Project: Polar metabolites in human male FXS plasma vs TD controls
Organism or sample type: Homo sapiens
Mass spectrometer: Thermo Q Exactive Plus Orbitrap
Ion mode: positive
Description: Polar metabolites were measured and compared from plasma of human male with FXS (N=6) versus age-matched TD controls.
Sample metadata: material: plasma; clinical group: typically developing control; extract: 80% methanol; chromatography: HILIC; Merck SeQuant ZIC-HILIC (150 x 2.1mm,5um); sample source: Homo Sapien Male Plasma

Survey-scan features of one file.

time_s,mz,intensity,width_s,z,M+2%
117,171.138,1.1e5,16,-,-
117,728.522,1.1e5,11,-,-
117,151.112,1.0e5,14,-,-
117,125.096,1.0e5,16,-,-
117,364.341,8.6e4,7,-,-
118,246.152,4.2e5,9,-,-
118,758.511,4.1e5,14,-,-
118,706.537,2.9e5,20,1,-
118,189.640,2.3e5,17,-,-
118,526.410,2.2e5,11,-,-
118,123.117,2.1e5,17,-,-
118,329.231,1.9e5,11,-,-
118,293.692,1.5e5,7,-,-
118,419.315,1.3e5,18,-,-
118,107.086,1.3e5,31,-,-
118,704.522,1.3e5,16,-,-
118,540.447,1.3e5,7,-,-
118,665.245,1.2e5,13,-,-
118,499.269,1.2e5,6,-,-
118,839.632,1.2e5,13,-,-
118,718.573,1.2e5,11,-,-
118,512.415,1.0e5,17,-,-
118,171.101,9.8e4,16,-,-
118,209.153,9.8e4,16,-,-
118,189.891,9.5e4,14,-,-
118,151.097,8.4e4,53,-,-
120,159.065,4.6e5,7,-,-
120,121.065,4.3e5,9,-,-
120,119.086,4.0e5,13,-,-
120,267.122,4.0e5,9,-,-
120,249.184,3.5e5,16,-,-
120,460.269,2.8e5,10,-,-
120,727.575,1.7e5,20,-,-
120,113.060,1.6e5,21,-,-
120,369.169,1.5e5,10,-,-
120,507.367,1.5e5,16,-,-
120,269.226,1.5e5,14,-,-
120,149.096,1.5e5,21,-,-
120,311.221,1.4e5,16,-,-
120,353.195,1.4e5,18,-,-
